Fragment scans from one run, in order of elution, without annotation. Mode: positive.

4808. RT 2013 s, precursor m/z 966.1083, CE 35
777.4742:78 927.0696:100

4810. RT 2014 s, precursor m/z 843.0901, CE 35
670.6083:16 767.8810:49 770.5900:18 804.5568:36 824.4399:18 833.8561:100

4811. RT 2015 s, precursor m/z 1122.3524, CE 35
639.7148:9 646.4986:9 765.9937:7 778.1041:17 878.1505:6 879.0333:16 890.0774:36 969.9719:5 990.1082:100 991.0227:36 1054.7213:7

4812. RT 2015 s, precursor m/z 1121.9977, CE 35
342.8017:5 746.3483:8 765.9565:8 776.2402:10 778.0057:15 789.8494:10 795.9846:7 829.8074:9 878.1362:24 890.1655:22 970.2263:16 990.1340:100 990.9951:14

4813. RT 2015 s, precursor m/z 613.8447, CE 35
322.2217:16 346.8835:24 429.6631:100 463.4683:39 469.2740:45 487.2033:34 499.1796:50 526.0423:29 559.9122:72 566.8806:51 577.7029:39 594.7635:54 595.3780:40

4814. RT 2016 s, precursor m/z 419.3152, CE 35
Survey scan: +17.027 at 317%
148.8447:11 166.8655:26 274.3132:77 275.0708:100 293.0154:17 295.8773:10 307.2466:19 351.1594:21 373.2332:7 377.6903:18 378.3896:44 379.1837:33 381.9132:30 390.7812:15 396.2479:61 401.2698:82

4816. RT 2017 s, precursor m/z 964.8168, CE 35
298.9249:68 564.0562:84 856.7698:38 919.1271:43 920.9206:20 928.8071:45 929.6218:100

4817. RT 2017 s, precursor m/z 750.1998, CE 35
382.9075:23 517.1448:42 677.1240:100 707.7308:25

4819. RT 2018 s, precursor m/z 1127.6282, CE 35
304.7665:37 379.4993:35 969.1013:30 1108.6979:100

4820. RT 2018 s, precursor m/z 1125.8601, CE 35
434.2619:100 537.4518:80 1107.8419:95

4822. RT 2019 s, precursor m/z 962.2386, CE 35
837.2855:34 845.2492:30 924.1290:22 943.7439:100

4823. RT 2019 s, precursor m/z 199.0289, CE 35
68.9628:6 80.9662:8 82.9615:18 90.9115:7 95.1143:14 97.0014:16 98.0262:13 107.0446:5 111.0219:27 121.0684:4 125.0908:8 128.0293:24 135.1260:17 138.9577:7 143.1562:4 157.9942:100 160.8813:7 163.0299:26 163.9743:5 181.1054:46

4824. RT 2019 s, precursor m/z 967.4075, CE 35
580.3372:100 821.8862:60

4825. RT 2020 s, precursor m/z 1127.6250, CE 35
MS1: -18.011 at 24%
1109.7092:100

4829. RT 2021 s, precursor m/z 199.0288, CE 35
68.9388:14 72.0447:7 81.0813:14 83.9621:11 86.1089:19 94.8897:25 96.9618:49 106.9477:18 110.9385:36 120.9302:16 124.8532:10 125.9985:8 128.1450:13 135.0953:10 136.9916:9 138.8476:49 157.1820:18 157.9886:100 163.0093:25 170.9007:8 180.1699:12 181.1204:86

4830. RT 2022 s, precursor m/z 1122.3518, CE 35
567.2124:11 647.3033:4 666.5126:26 678.0311:7 778.1617:12 878.1230:50 878.9720:6 890.0347:45 890.8903:5 989.9541:100 991.0640:22 1104.5110:6

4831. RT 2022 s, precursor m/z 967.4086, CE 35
626.3336:100

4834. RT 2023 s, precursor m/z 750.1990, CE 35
387.7940:49 649.7808:34 686.1870:18 727.5121:64 729.5530:100 731.6631:12

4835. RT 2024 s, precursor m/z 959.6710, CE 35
473.3275:100 628.1966:55 843.1805:94 905.8313:47 928.8013:47

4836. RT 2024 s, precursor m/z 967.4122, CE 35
697.3216:71 930.6928:37 949.1890:58 949.8752:100

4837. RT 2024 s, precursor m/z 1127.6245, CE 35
860.4246:14 1054.8402:16 1075.4924:100 1110.5138:13

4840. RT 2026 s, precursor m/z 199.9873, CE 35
158.9304:100

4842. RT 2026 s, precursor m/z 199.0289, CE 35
68.9894:18 69.9633:9 72.0735:9 82.8916:24 96.1213:12 96.9543:30 107.0023:8 108.1312:6 111.0704:27 114.0739:16 117.0768:17 121.1118:39 125.0097:29 128.1057:7 135.0718:6 138.9509:9 156.0764:7 157.0983:8 157.9972:100 164.0900:9 171.1354:27 180.8407:63

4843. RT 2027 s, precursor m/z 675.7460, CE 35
486.8928:42 508.3019:34 592.8383:10 634.5350:10 650.5448:8 657.2021:100 659.9894:20

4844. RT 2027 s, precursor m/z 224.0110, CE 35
152.1534:4 182.9372:100 206.0473:10 207.0661:37

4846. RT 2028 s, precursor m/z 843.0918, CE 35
342.7795:100 424.7043:24 560.5897:71 574.9481:41 718.1314:24 763.2422:25 797.1699:45 815.6509:22 824.7548:57

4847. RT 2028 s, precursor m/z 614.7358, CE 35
477.1927:33 483.8348:22 534.1634:37 537.9061:37 591.2599:19 596.5682:77 597.2854:24 605.1406:100

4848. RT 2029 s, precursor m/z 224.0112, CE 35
182.9377:100 206.0181:17 207.1185:25

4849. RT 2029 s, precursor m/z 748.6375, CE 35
592.6741:43 642.7435:25 702.8482:23 712.2090:19 713.0051:40 718.0002:42 727.4147:100 728.6714:31 730.0474:36 731.2939:63 741.2158:71

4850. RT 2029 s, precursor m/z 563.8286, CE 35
273.1080:31 391.9037:31 506.1271:58 509.1951:16 517.6784:21 520.5800:19 523.1805:83 526.9843:29 543.3439:20 545.3015:100 549.0292:59 550.0165:37 556.7913:34 558.6377:21

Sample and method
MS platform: LTQ-FT (Thermo Fisher Scientific)
Run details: blank or medium control
Data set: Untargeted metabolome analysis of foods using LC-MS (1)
